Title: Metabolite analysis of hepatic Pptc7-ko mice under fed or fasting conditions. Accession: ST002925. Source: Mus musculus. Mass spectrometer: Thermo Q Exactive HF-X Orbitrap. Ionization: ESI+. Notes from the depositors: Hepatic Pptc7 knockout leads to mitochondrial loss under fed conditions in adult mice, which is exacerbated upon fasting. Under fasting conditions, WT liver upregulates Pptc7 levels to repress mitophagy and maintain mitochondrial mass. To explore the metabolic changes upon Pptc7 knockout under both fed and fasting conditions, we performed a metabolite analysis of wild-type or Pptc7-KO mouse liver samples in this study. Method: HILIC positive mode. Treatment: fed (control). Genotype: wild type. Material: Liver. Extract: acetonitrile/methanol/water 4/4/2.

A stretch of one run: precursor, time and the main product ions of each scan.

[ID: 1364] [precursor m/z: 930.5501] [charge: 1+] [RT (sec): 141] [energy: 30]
Peak m/z | int
136.0620 | 999
268.1041 | 237

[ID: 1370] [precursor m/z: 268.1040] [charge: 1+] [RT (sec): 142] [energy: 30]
Peak m/z | int
136.0620 | 999

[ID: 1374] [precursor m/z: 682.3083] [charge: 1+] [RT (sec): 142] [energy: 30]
Peak m/z | int
136.0619 | 999
268.1040 | 219

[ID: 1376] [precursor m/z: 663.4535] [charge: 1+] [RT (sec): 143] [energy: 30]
Peak m/z | int
495.2660 | 999
439.2033 | 419
551.3286 | 150
383.1406 | 75

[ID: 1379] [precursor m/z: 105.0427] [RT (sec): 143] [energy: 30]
Peak m/z | int
61.0849 | 999
96.4661 | 907
77.1150 | 785
52.6926 | 778
71.3402 | 739
60.6133 | 735

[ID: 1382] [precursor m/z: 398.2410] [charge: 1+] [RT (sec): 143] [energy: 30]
Peak m/z | int
398.2415 | 999

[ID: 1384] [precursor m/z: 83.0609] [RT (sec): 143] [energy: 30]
Peak m/z | int
83.0610 | 999
56.0502 | 34

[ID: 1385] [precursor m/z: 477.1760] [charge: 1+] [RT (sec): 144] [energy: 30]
Peak m/z | int
136.0619 | 999
268.1040 | 420
210.0795 | 62
421.2412 | 48

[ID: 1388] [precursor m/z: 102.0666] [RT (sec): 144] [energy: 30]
Peak m/z | int
59.0737 | 999
58.0659 | 994
60.0814 | 731
74.0970 | 519
89.0763 | 361
75.9992 | 300

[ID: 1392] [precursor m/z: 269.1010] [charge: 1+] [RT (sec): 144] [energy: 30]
Peak m/z | int
136.0620 | 999
137.0653 | 967
137.0591 | 335

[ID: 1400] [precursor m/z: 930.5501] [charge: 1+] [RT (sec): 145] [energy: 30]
Peak m/z | int
136.0620 | 999
268.1042 | 245

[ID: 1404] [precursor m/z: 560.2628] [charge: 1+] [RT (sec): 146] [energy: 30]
Peak m/z | int
560.2632 | 999
560.5161 | 9

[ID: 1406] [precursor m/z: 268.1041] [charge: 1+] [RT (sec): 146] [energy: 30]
Peak m/z | int
136.0620 | 999

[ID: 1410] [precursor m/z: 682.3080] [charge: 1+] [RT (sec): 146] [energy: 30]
Peak m/z | int
136.0619 | 999
268.1040 | 219

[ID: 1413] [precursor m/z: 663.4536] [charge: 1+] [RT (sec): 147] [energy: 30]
Peak m/z | int
495.2661 | 999
439.2033 | 395
551.3286 | 142
383.1406 | 81

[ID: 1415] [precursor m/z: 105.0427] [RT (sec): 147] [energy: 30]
Peak m/z | int
98.8551 | 999
80.8736 | 944
57.4238 | 933
86.5558 | 933
55.7496 | 917
63.7904 | 890
51.2542 | 885

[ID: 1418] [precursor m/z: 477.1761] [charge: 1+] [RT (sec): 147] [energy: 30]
Peak m/z | int
136.0619 | 999
268.1041 | 398
210.0795 | 60

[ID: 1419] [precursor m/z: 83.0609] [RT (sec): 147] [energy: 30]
Peak m/z | int
83.0610 | 999
56.0502 | 35

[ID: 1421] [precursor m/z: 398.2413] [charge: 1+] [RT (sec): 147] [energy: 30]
Peak m/z | int
398.2417 | 999

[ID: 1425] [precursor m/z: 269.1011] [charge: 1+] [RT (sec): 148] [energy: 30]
Peak m/z | int
136.0620 | 999
137.0653 | 950
137.0591 | 330

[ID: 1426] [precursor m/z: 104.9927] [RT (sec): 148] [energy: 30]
Peak m/z | int
80.0306 | 999

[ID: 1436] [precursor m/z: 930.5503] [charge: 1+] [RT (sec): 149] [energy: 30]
Peak m/z | int
136.0620 | 999
268.1040 | 238

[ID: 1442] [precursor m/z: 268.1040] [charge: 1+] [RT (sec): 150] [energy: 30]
Peak m/z | int
136.0619 | 999

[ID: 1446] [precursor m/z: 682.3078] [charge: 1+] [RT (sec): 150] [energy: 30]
Peak m/z | int
136.0620 | 999
268.1042 | 231

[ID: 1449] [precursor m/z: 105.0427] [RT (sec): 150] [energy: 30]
Peak m/z | int
95.9887 | 999
57.2902 | 945
82.5271 | 936
65.1693 | 923
85.8943 | 893
70.3111 | 845

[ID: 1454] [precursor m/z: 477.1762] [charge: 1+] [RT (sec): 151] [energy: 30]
Peak m/z | int
136.0620 | 999
268.1041 | 387
210.0796 | 63

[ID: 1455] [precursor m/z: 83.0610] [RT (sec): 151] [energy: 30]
Peak m/z | int
83.0610 | 999
56.0502 | 25

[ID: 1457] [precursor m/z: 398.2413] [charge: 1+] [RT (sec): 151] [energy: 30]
Peak m/z | int
398.2417 | 999

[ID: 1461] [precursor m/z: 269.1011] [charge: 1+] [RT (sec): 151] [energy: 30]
Peak m/z | int
136.0620 | 999
137.0654 | 946
137.0591 | 334

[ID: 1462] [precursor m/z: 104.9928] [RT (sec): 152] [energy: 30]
Peak m/z | int
73.6141 | 999
55.1994 | 949
56.1020 | 948
63.5562 | 855

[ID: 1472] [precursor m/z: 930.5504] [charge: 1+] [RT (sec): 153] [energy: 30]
Peak m/z | int
136.0620 | 999
268.1041 | 250

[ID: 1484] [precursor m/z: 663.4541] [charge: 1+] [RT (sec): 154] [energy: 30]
Peak m/z | int
495.2660 | 999
439.2033 | 434
551.3286 | 141
383.1406 | 82

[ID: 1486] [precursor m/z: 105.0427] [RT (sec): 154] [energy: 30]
Peak m/z | int
72.0790 | 999
79.0546 | 924
88.0508 | 825
93.0813 | 825

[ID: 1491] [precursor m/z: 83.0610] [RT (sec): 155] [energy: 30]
Peak m/z | int
83.0611 | 999
56.0502 | 31

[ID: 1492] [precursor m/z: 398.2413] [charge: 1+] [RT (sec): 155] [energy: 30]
Peak m/z | int
398.2416 | 999

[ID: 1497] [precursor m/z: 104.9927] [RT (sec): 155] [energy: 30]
Peak m/z | int
71.8894 | 999
60.0090 | 862
61.0849 | 850

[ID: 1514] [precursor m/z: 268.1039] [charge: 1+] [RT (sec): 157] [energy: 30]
Peak m/z | int
136.0620 | 999
268.1040 | 30

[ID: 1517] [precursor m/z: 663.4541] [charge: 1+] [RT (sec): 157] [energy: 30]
Peak m/z | int
495.2662 | 999
439.2035 | 417
551.3288 | 142
383.1407 | 81

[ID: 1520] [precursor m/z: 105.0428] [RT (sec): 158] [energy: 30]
Peak m/z | int
54.9623 | 999
63.0674 | 856

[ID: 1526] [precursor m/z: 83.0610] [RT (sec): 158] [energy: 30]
Peak m/z | int
83.0610 | 999
56.0502 | 27

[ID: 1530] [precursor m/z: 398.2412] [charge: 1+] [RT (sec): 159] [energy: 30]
Peak m/z | int
398.2416 | 999

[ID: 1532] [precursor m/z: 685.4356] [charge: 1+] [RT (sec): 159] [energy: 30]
Peak m/z | int
685.4359 | 999

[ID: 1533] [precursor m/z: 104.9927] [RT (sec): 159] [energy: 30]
Peak m/z | int
63.0694 | 999
80.8844 | 995
73.9048 | 924
79.0548 | 903

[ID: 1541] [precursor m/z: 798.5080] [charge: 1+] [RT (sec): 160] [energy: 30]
Peak m/z | int
136.0620 | 999

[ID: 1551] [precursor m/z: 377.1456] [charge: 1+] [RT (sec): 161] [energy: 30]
Peak m/z | int
243.0878 | 999
303.1898 | 911
377.1454 | 692
294.1894 | 652
359.2522 | 320
293.2052 | 264
293.1858 | 204
302.1863 | 191
57.0706 | 182
210.1323 | 154
209.1280 | 97
292.2022 | 73
89.0601 | 72

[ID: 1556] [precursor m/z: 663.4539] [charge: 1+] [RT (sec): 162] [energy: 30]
Peak m/z | int
495.2660 | 999
439.2034 | 416
551.3286 | 138
383.1407 | 85

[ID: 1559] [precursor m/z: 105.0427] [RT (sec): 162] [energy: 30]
Peak m/z | int
98.5707 | 999
55.8667 | 982
57.5559 | 958
59.3259 | 900
51.3415 | 884
62.0015 | 875
71.7128 | 873
62.2141 | 870
82.4105 | 869
94.5822 | 869
64.7810 | 866

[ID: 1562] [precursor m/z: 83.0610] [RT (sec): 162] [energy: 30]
Peak m/z | int
83.0611 | 999
56.0503 | 28

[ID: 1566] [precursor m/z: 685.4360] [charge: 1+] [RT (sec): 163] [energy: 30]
Peak m/z | int
685.4359 | 999
670.4122 | 6

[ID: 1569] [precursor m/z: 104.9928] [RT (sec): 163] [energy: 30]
Peak m/z | int
60.0815 | 999
79.0548 | 972

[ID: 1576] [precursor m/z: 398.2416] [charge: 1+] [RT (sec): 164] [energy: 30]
Peak m/z | int
398.2416 | 999

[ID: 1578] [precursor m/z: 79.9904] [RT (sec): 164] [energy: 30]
Peak m/z | int
53.0392 | 999
58.0822 | 524

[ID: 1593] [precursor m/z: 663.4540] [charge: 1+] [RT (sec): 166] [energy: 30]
Peak m/z | int
495.2663 | 999
439.2036 | 418
551.3289 | 146
383.1408 | 76

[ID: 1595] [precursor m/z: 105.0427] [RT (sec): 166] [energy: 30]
Peak m/z | int
73.2700 | 999
60.0815 | 888
94.4362 | 886
66.7219 | 798

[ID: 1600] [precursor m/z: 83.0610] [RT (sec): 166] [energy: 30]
Peak m/z | int
83.0610 | 999
56.0502 | 26

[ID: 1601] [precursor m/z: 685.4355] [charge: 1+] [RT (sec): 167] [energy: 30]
Peak m/z | int
685.4359 | 999
670.4099 | 7

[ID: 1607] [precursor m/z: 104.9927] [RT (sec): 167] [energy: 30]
Peak m/z | int
85.8888 | 999
50.1388 | 983
52.4000 | 925
77.8263 | 897
85.3088 | 875
71.6678 | 815
57.5935 | 802

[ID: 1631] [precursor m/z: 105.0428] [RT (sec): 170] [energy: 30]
Peak m/z | int
74.0231 | 999
65.0901 | 978
76.0652 | 965
98.9106 | 871
51.0581 | 816
55.9643 | 742

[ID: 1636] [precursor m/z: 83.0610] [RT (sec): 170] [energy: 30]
Peak m/z | int
83.0611 | 999
56.0503 | 35

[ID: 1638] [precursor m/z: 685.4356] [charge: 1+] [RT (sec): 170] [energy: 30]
Peak m/z | int
685.4360 | 999
670.4096 | 6
